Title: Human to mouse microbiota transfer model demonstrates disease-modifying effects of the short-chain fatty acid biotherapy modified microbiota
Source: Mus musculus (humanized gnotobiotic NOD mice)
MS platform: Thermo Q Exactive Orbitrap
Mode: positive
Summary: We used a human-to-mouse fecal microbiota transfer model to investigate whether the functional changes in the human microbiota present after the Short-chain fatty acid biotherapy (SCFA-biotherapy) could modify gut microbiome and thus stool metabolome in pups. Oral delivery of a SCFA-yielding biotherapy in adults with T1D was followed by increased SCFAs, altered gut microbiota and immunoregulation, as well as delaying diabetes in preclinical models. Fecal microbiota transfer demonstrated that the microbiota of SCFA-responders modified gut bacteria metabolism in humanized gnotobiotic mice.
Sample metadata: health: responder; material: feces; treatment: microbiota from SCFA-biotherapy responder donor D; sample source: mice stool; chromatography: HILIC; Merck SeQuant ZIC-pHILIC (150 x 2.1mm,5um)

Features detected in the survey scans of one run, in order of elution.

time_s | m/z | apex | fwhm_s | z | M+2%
611 | 226.119 | 1.6e6 | 30 | - | -
611 | 200.129 | 1.6e6 | 20 | - | -
611 | 381.166 | 1.5e6 | 40 | - | -
611 | 268.081 | 1.4e6 | 63 | - | -
611 | 370.176 | 1.1e6 | 12 | - | -
611 | 395.217 | 1.0e6 | 36 | - | -
611 | 800.175 | 9.0e5 | 8 | - | -
612 | 114.066 | 4.2e6 | 15 | - | -
612 | 281.112 | 4.0e6 | 25 | - | -
612 | 159.028 | 3.7e6 | 14 | - | -
613 | 305.171 | 2.6e6 | 16 | - | -
613 | 110.060 | 1.3e6 | 28 | - | -
613 | 316.101 | 1.2e6 | 19 | - | -
613 | 411.188 | 1.1e6 | 25 | - | -
613 | 454.237 | 1.1e6 | 22 | - | -
613 | 208.072 | 9.1e5 | 8 | - | -
614 | 364.137 | 2.8e6 | 11 | - | -
614 | 247.080 | 1.8e6 | 15 | - | -
615 | 113.048 | 1.1e6 | 15 | - | -
615 | 242.124 | 9.6e5 | 15 | - | -
615 | 182.045 | 9.6e5 | 16 | - | -
615 | 357.214 | 9.2e5 | 10 | - | -
615 | 250.081 | 3.2e6 | 17 | - | -
615 | 375.177 | 2.0e6 | 15 | - | -
615 | 335.145 | 1.7e6 | 25 | - | -
615 | 245.150 | 1.1e6 | 23 | - | -
615 | 542.258 | 1.0e6 | 21 | - | -
616 | 296.150 | 4.0e6 | 17 | - | -
616 | 222.088 | 2.7e6 | 32 | - | -
616 | 406.183 | 2.7e6 | 29 | - | -
616 | 218.093 | 1.4e6 | 29 | - | -
616 | 291.119 | 1.2e6 | 11 | - | -
616 | 216.134 | 1.2e6 | 27 | - | -
616 | 184.109 | 9.2e5 | 15 | - | -
617 | 223.072 | 3.8e6 | 12 | - | -
617 | 199.072 | 1.8e6 | 15 | - | -
617 | 350.183 | 1.2e6 | 19 | - | -
617 | 317.134 | 9.8e5 | 24 | - | -
619 | 385.161 | 1.1e6 | 7 | - | -
620 | 130.050 | 3.4e6 | 38 | - | -
620 | 212.104 | 3.2e6 | 16 | - | -
620 | 491.252 | 2.4e6 | 19 | - | -
620 | 306.181 | 1.8e6 | 15 | - | -
620 | 218.049 | 1.7e6 | 32 | - | -
620 | 266.187 | 1.3e6 | 29 | - | -
620 | 383.182 | 1.2e6 | 15 | - | -
620 | 248.103 | 1.2e6 | 14 | - | -
620 | 461.232 | 1.1e6 | 14 | - | -
620 | 416.155 | 1.0e6 | 18 | - | -
620 | 192.066 | 9.0e5 | 27 | - | -
621 | 196.004 | 3.2e6 | 11 | - | -
621 | 214.071 | 3.0e6 | 37 | - | -
621 | 141.075 | 2.5e6 | 18 | - | -
621 | 157.061 | 1.8e6 | 34 | - | -
621 | 143.071 | 1.5e6 | 27 | - | -
621 | 328.152 | 1.5e6 | 31 | - | -
621 | 258.146 | 1.4e6 | 25 | - | -
621 | 328.125 | 1.3e6 | 14 | - | -
621 | 338.137 | 1.2e6 | 5 | - | -
621 | 209.129 | 8.8e5 | 19 | - | -
622 | 309.145 | 3.3e6 | 18 | - | -
622 | 181.097 | 1.2e6 | 19 | - | -
622 | 280.105 | 1.0e6 | 35 | - | -
623 | 115.087 | 4.3e6 | 13 | - | -
623 | 305.117 | 2.2e6 | 14 | - | -
623 | 398.144 | 1.8e6 | 22 | - | -
623 | 221.093 | 1.8e6 | 15 | - | -
623 | 334.192 | 1.7e6 | 13 | - | -
623 | 266.175 | 1.2e6 | 30 | - | -
624 | 167.599 | 3.5e6 | 15 | - | -
624 | 155.046 | 2.4e6 | 12 | - | -
624 | 138.019 | 1.8e6 | 13 | - | -
624 | 321.106 | 1.4e6 | 25 | - | -
624 | 178.108 | 1.3e6 | 17 | - | -
624 | 380.135 | 1.0e6 | 34 | - | -
625 | 165.076 | 1.7e6 | 13 | - | -
625 | 197.065 | 1.3e6 | 22 | - | -
625 | 529.177 | 1.1e6 | 15 | - | -
625 | 284.161 | 1.1e6 | 25 | - | -
625 | 180.066 | 1.0e6 | 42 | - | -
625 | 469.261 | 9.7e5 | 12 | - | -
625 | 389.203 | 9.7e5 | 4 | - | -
625 | 323.123 | 2.7e6 | 29 | - | -
625 | 289.118 | 1.7e6 | 21 | - | -
625 | 294.096 | 1.4e6 | 40 | - | -
625 | 308.112 | 1.1e6 | 24 | - | -
625 | 336.192 | 1.0e6 | 33 | - | -
626 | 229.069 | 1.6e6 | 16 | - | -
626 | 364.161 | 9.6e5 | 11 | - | -
626 | 423.188 | 9.1e5 | 11 | - | -
627 | 239.114 | 2.4e6 | 20 | - | -
627 | 452.214 | 2.0e6 | 14 | - | -
627 | 193.028 | 1.1e6 | 8 | - | -
627 | 304.139 | 9.9e5 | 15 | - | -
627 | 215.139 | 9.8e5 | 23 | - | -
628 | 188.103 | 4.4e6 | 28 | - | -
628 | 314.137 | 2.0e6 | 31 | - | -
628 | 238.070 | 9.7e5 | 15 | - | -
628 | 271.165 | 9.7e5 | 6 | - | -
628 | 179.082 | 9.1e5 | 23 | - | -
629 | 337.147 | 2.1e6 | 20 | - | -
629 | 312.156 | 1.5e6 | 23 | - | -
629 | 173.093 | 1.4e6 | 20 | - | -
629 | 401.167 | 1.2e6 | 30 | - | -
629 | 234.088 | 1.0e6 | 64 | - | -
629 | 322.176 | 9.2e5 | 13 | - | -
629 | 390.177 | 8.8e5 | 8 | - | -
630 | 375.203 | 2.1e6 | 14 | - | -
630 | 551.159 | 1.4e6 | 20 | - | -
630 | 358.112 | 1.1e6 | 21 | - | -
631 | 347.095 | 4.3e6 | 19 | - | -
631 | 260.161 | 4.3e6 | 16 | - | -
631 | 388.148 | 1.9e6 | 15 | - | -
631 | 456.208 | 1.5e6 | 15 | - | -
631 | 483.248 | 1.4e6 | 30 | - | -
631 | 129.055 | 1.4e6 | 28 | - | -
631 | 769.160 | 1.2e6 | 21 | - | -
631 | 324.192 | 1.1e6 | 43 | - | -
631 | 374.217 | 9.7e5 | 13 | - | -
631 | 97.991 | 9.6e5 | 23 | - | -
632 | 92.110 | 2.2e6 | 15 | - | -
632 | 326.183 | 1.4e6 | 18 | - | -
632 | 142.086 | 8.8e5 | 8 | - | -
633 | 359.158 | 2.1e6 | 19 | - | -
633 | 152.071 | 1.5e6 | 23 | - | -
633 | 132.092 | 1.3e6 | 15 | - | -
633 | 396.178 | 9.3e5 | 12 | - | -
634 | 335.181 | 4.0e6 | 13 | - | -
634 | 141.050 | 2.1e6 | 7 | - | -
634 | 141.087 | 2.1e6 | 8 | - | -
634 | 265.082 | 1.5e6 | 21 | - | -
634 | 189.124 | 1.5e6 | 17 | - | -
634 | 243.656 | 1.0e6 | 15 | - | -
634 | 410.202 | 1.0e6 | 6 | - | -
634 | 397.160 | 9.6e5 | 15 | - | -
634 | 366.202 | 9.0e5 | 40 | - | -
635 | 255.118 | 4.8e6 | 15 | - | -
635 | 370.161 | 1.8e6 | 16 | - | -
635 | 165.103 | 1.2e6 | 20 | - | -
635 | 290.172 | 1.2e6 | 14 | - | -
635 | 351.155 | 1.2e6 | 21 | - | -
635 | 245.150 | 1.1e6 | 13 | - | -
635 | 95.060 | 1.1e6 | 28 | - | -
635 | 352.152 | 1.1e6 | 14 | - | -
635 | 215.093 | 9.6e5 | 40 | - | -
635 | 263.103 | 9.3e5 | 13 | - | -
635 | 124.059 | 4.2e6 | 13 | - | -
635 | 295.128 | 3.7e6 | 49 | - | -
635 | 187.080 | 3.5e6 | 18 | - | -
635 | 220.083 | 1.6e6 | 31 | - | -
635 | 179.107 | 1.5e6 | 35 | - | -
635 | 425.240 | 1.3e6 | 22 | - | -
635 | 210.098 | 8.8e5 | 15 | - | -
636 | 437.240 | 4.1e6 | 15 | - | -
636 | 142.063 | 3.0e6 | 15 | - | -
636 | 355.223 | 2.8e6 | 16 | - | -
636 | 378.176 | 2.1e6 | 44 | - | -
636 | 325.176 | 1.9e6 | 17 | - | -
636 | 203.056 | 1.8e6 | 15 | - | -
636 | 556.167 | 1.1e6 | 14 | - | -
636 | 235.082 | 9.3e5 | 15 | - | -
637 | 299.245 | 2.5e6 | 20 | - | -
637 | 348.177 | 1.7e6 | 17 | - | -
637 | 207.066 | 1.2e6 | 21 | - | -
637 | 280.166 | 9.7e5 | 15 | - | -
638 | 320.134 | 1.6e6 | 10 | - | -
638 | 410.167 | 1.3e6 | 13 | - | -
638 | 188.129 | 1.3e6 | 61 | - | -
638 | 184.072 | 1.1e6 | 7 | - | -
638 | 330.167 | 1.1e6 | 22 | - | -
638 | 406.172 | 1.0e6 | 26 | - | -
638 | 369.130 | 9.8e5 | 15 | - | -
639 | 156.077 | 3.5e6 | 15 | - | -
639 | 233.100 | 3.2e6 | 15 | - | -
639 | 141.055 | 3.0e6 | 12 | - | -
639 | 141.057 | 2.4e6 | 5 | - | -
639 | 240.098 | 2.2e6 | 27 | - | -
639 | 314.160 | 2.1e6 | 51 | - | -
639 | 354.167 | 1.5e6 | 73 | - | -
639 | 420.162 | 1.3e6 | 12 | - | -
639 | 250.143 | 9.4e5 | 15 | - | -
640 | 211.118 | 3.2e6 | 15 | - | -
640 | 349.111 | 2.3e6 | 15 | - | -
640 | 206.066 | 2.0e6 | 16 | - | -
640 | 322.140 | 1.7e6 | 22 | - | -
640 | 182.068 | 1.7e6 | 15 | - | -
640 | 597.146 | 1.4e6 | 17 | - | -
640 | 438.243 | 1.3e6 | 15 | - | -
640 | 172.061 | 1.3e6 | 19 | - | -
640 | 193.142 | 1.3e6 | 48 | - | -
640 | 297.109 | 1.2e6 | 13 | - | -
640 | 218.139 | 1.1e6 | 9 | - | -
640 | 316.152 | 9.1e5 | 8 | - | -
641 | 231.098 | 2.1e6 | 15 | - | -
641 | 211.070 | 1.8e6 | 19 | - | -
641 | 406.208 | 1.0e6 | 11 | - | -
641 | 170.093 | 9.3e5 | 20 | - | -
642 | 246.145 | 3.0e6 | 15 | - | -
642 | 194.103 | 2.4e6 | 15 | - | -
642 | 329.134 | 2.1e6 | 18 | - | -
642 | 368.134 | 1.5e6 | 19 | - | -
642 | 175.108 | 1.0e6 | 19 | - | -
643 | 256.141 | 3.3e6 | 22 | - | -
643 | 197.093 | 2.8e6 | 23 | - | -
643 | 306.156 | 1.3e6 | 27 | - | -
643 | 223.108 | 1.3e6 | 45 | - | -
643 | 356.147 | 1.2e6 | 8 | - | -
643 | 217.108 | 1.1e6 | 46 | - | -
644 | 144.045 | 1.8e6 | 16 | - | -
644 | 300.144 | 1.8e6 | 45 | - | -
644 | 341.184 | 1.4e6 | 27 | - | -
644 | 186.113 | 3.0e6 | 14 | - | -
644 | 300.120 | 2.8e6 | 25 | 1 | 31
644 | 181.059 | 2.5e6 | 19 | - | -
644 | 220.108 | 2.0e6 | 18 | - | -
644 | 392.157 | 1.4e6 | 11 | - | -
644 | 280.093 | 1.2e6 | 11 | - | -
644 | 113.071 | 1.2e6 | 25 | - | -
644 | 210.113 | 9.2e5 | 14 | - | -
645 | 227.140 | 4.3e6 | 31 | - | -
645 | 252.025 | 4.2e6 | 19 | - | -
645 | 305.135 | 1.2e6 | 4 | - | -
645 | 453.268 | 1.1e6 | 16 | - | -
645 | 192.066 | 1.0e6 | 18 | - | -
646 | 208.040 | 4.7e6 | 17 | - | -
646 | 167.082 | 4.2e6 | 14 | - | -
646 | 280.140 | 4.0e6 | 26 | - | -
646 | 208.045 | 3.7e6 | 15 | - | -
646 | 208.088 | 2.3e6 | 7 | - | -
646 | 266.114 | 1.7e6 | 22 | - | -
646 | 383.182 | 1.3e6 | 17 | - | -
646 | 115.050 | 1.2e6 | 11 | - | -
646 | 459.079 | 1.0e6 | 12 | - | -
647 | 134.060 | 2.2e6 | 14 | - | -
647 | 368.145 | 2.0e6 | 13 | - | -
647 | 340.124 | 1.3e6 | 51 | - | -
647 | 270.110 | 1.0e6 | 5 | - | -
647 | 92.049 | 9.8e5 | 5 | - | -
647 | 294.119 | 9.4e5 | 58 | - | -
648 | 272.125 | 3.6e6 | 47 | - | -
648 | 231.117 | 2.6e6 | 9 | - | -
648 | 254.139 | 2.1e6 | 17 | - | -
648 | 360.165 | 1.7e6 | 34 | - | -
648 | 271.081 | 1.6e6 | 21 | - | -
648 | 148.039 | 1.5e6 | 14 | - | -
648 | 390.203 | 1.2e6 | 17 | - | -
648 | 337.140 | 1.2e6 | 21 | - | -
648 | 296.113 | 1.1e6 | 37 | - | -
648 | 382.197 | 9.8e5 | 15 | - | -
648 | 467.287 | 9.0e5 | 11 | - | -
649 | 498.124 | 3.9e6 | 13 | - | -
649 | 213.098 | 3.6e6 | 143 | - | -
649 | 146.072 | 2.3e6 | 25 | - | -
649 | 415.115 | 2.1e6 | 10 | - | -
649 | 234.088 | 1.7e6 | 13 | - | -
649 | 187.058 | 1.7e6 | 29 | - | -
649 | 233.113 | 1.6e6 | 17 | - | -
649 | 508.144 | 1.5e6 | 14 | - | -
649 | 284.161 | 1.1e6 | 17 | - | -
649 | 352.151 | 1.1e6 | 6 | - | -
649 | 310.091 | 1.1e6 | 99 | - | -
649 | 200.103 | 9.8e5 | 14 | - | -
649 | 434.167 | 8.8e5 | 10 | - | -
649 | 310.128 | 8.7e5 | 6 | - | -
650 | 227.128 | 3.2e6 | 16 | - | -
650 | 196.072 | 3.2e6 | 27 | - | -
650 | 232.082 | 2.8e6 | 21 | - | -
650 | 246.017 | 2.1e6 | 14 | - | -
650 | 349.151 | 1.9e6 | 13 | - | -
650 | 207.982 | 1.4e6 | 15 | - | -
650 | 116.050 | 1.3e6 | 17 | - | -
650 | 291.156 | 1.1e6 | 27 | - | -
650 | 250.094 | 1.1e6 | 34 | - | -
650 | 190.099 | 1.1e6 | 19 | - | -
650 | 335.181 | 1.0e6 | 15 | - | -
650 | 537.170 | 9.1e5 | 9 | - | -
651 | 208.028 | 2.9e6 | 17 | - | -
651 | 324.111 | 1.7e6 | 17 | - | -
651 | 373.161 | 1.7e6 | 19 | - | -
651 | 348.156 | 1.4e6 | 21 | - | -
651 | 330.168 | 1.3e6 | 12 | - | -
651 | 271.069 | 1.2e6 | 12 | - | -
651 | 232.048 | 1.2e6 | 15 | - | -
652 | 175.079 | 4.2e6 | 12 | - | -
652 | 280.166 | 3.1e6 | 14 | - | -
652 | 208.077 | 2.9e6 | 12 | - | -
652 | 288.144 | 2.6e6 | 20 | - | -
652 | 214.119 | 2.4e6 | 18 | - | -
652 | 183.096 | 1.4e6 | 15 | - | -
652 | 138.043 | 1.4e6 | 15 | - | -
652 | 249.109 | 1.1e6 | 7 | - | -
652 | 354.204 | 1.1e6 | 9 | - | -
652 | 237.124 | 1.0e6 | 12 | - | -
652 | 304.177 | 9.3e5 | 36 | - | -
652 | 142.087 | 9.2e5 | 16 | - | -
653 | 289.112 | 1.9e6 | 29 | - | -
653 | 299.160 | 1.3e6 | 24 | - | -
653 | 499.128 | 1.2e6 | 6 | - | -
653 | 385.161 | 1.1e6 | 34 | - | -
654 | 559.151 | 2.1e6 | 11 | - | -
654 | 219.088 | 2.1e6 | 18 | - | -
654 | 260.103 | 1.8e6 | 14 | - | -
654 | 248.150 | 1.7e6 | 22 | - | -
654 | 313.052 | 1.3e6 | 10 | - | -
654 | 144.983 | 9.6e5 | 104 | - | -
654 | 202.119 | 2.7e6 | 22 | - | -
654 | 266.089 | 1.9e6 | 26 | - | -
654 | 244.155 | 1.8e6 | 20 | - | -
654 | 340.158 | 1.5e6 | 27 | - | -
654 | 298.091 | 1.5e6 | 30 | - | -
654 | 421.159 | 1.5e6 | 25 | - | -
654 | 159.064 | 1.3e6 | 32 | - | -
654 | 477.236 | 1.2e6 | 11 | - | -
654 | 185.064 | 1.2e6 | 35 | - | -
654 | 169.069 | 1.1e6 | 9 | - | -
655 | 334.176 | 3.3e6 | 16 | - | -
655 | 142.050 | 1.9e6 | 24 | - | -
655 | 147.065 | 1.2e6 | 52 | - | -
655 | 266.102 | 9.1e5 | 27 | - | -
656 | 196.108 | 3.9e6 | 16 | - | -
656 | 290.087 | 2.3e6 | 15 | - | -
656 | 278.113 | 2.2e6 | 12 | - | -
656 | 342.155 | 9.1e5 | 14 | - | -
657 | 201.088 | 2.2e6 | 37 | - | -
657 | 175.072 | 1.1e6 | 22 | - | -
657 | 384.188 | 1.1e6 | 18 | - | -
657 | 413.154 | 1.1e6 | 10 | - | -
658 | 399.176 | 3.5e6 | 23 | 1 | -
658 | 305.150 | 2.0e6 | 19 | - | -
658 | 289.092 | 1.8e6 | 39 | - | -
658 | 430.176 | 1.4e6 | 14 | - | -
658 | 413.240 | 1.3e6 | 16 | - | -
658 | 344.133 | 1.3e6 | 15 | - | -
658 | 411.188 | 1.3e6 | 16 | - | -
658 | 425.241 | 1.2e6 | 12 | - | -
658 | 316.138 | 1.1e6 | 15 | - | -
658 | 218.113 | 9.7e5 | 45 | - | -
658 | 341.170 | 9.5e5 | 6 | - | -
658 | 217.090 | 9.1e5 | 26 | - | -
659 | 176.129 | 3.6e6 | 21 | - | -
659 | 214.108 | 3.1e6 | 24 | - | -
659 | 236.103 | 1.4e6 | 18 | - | -
659 | 392.167 | 1.4e6 | 25 | - | -
660 | 210.077 | 3.6e6 | 41 | - | -
660 | 133.106 | 2.9e6 | 17 | - | -
660 | 265.105 | 2.8e6 | 16 | - | -
660 | 255.097 | 1.6e6 | 42 | - | -
660 | 379.296 | 1.0e6 | 43 | - | -
661 | 213.087 | 3.8e6 | 26 | - | -
661 | 243.123 | 3.6e6 | 14 | - | -
661 | 86.097 | 2.8e6 | 16 | - | -
661 | 225.113 | 2.6e6 | 14 | - | -
661 | 200.054 | 9.3e5 | 39 | - | -
662 | 223.095 | 1.2e6 | 19 | - | -
662 | 456.212 | 1.1e6 | 22 | - | -
663 | 148.061 | 1.8e6 | 14 | - | -
663 | 92.110 | 1.6e6 | 16 | - | -
663 | 100.076 | 1.4e6 | 14 | - | -
663 | 227.114 | 1.0e6 | 19 | - | -
664 | 178.072 | 3.7e6 | 29 | - | -
664 | 174.124 | 2.2e6 | 15 | - | -
664 | 297.181 | 1.7e6 | 10 | - | -
664 | 179.107 | 1.6e6 | 14 | - | -
664 | 310.141 | 1.0e6 | 5 | - | -
665 | 278.150 | 1.6e6 | 29 | - | -
665 | 376.195 | 1.4e6 | 18 | - | -
665 | 155.082 | 8.8e5 | 16 | - | -
665 | 278.089 | 4.5e6 | 16 | - | -
665 | 350.141 | 9.5e5 | 35 | - | -
665 | 237.124 | 9.5e5 | 27 | - | -
665 | 349.159 | 9.0e5 | 8 | - | -
666 | 331.100 | 1.8e6 | 36 | - | -
666 | 362.156 | 1.3e6 | 14 | - | -
666 | 255.146 | 1.2e6 | 25 | - | -
666 | 172.072 | 1.1e6 | 16 | - | -
666 | 326.124 | 9.3e5 | 31 | - | -
667 | 211.106 | 4.1e6 | 19 | - | -
667 | 326.145 | 3.5e6 | 31 | - | -
667 | 243.098 | 2.2e6 | 20 | - | -
667 | 300.106 | 1.0e6 | 44 | - | -
667 | 199.108 | 1.0e6 | 31 | - | -
668 | 239.103 | 2.8e6 | 26 | - | -
668 | 292.166 | 2.4e6 | 16 | - | -
668 | 371.182 | 1.9e6 | 17 | - | -
668 | 238.082 | 1.9e6 | 14 | - | -
668 | 118.077 | 1.2e6 | 16 | - | -
668 | 469.267 | 1.2e6 | 16 | - | -
668 | 329.171 | 1.1e6 | 17 | - | -
668 | 424.180 | 1.1e6 | 6 | - | -
668 | 346.162 | 1.1e6 | 12 | - | -
668 | 382.201 | 1.0e6 | 26 | - | -
669 | 236.093 | 3.9e6 | 21 | - | -
669 | 252.087 | 3.1e6 | 17 | - | -
669 | 322.176 | 2.3e6 | 16 | - | -
669 | 236.067 | 2.2e6 | 16 | - | -
669 | 213.124 | 2.2e6 | 22 | - | -
669 | 285.144 | 1.6e6 | 19 | - | -
669 | 359.144 | 1.5e6 | 28 | - | -
669 | 282.109 | 1.5e6 | 26 | - | -
669 | 231.086 | 1.4e6 | 32 | - | -
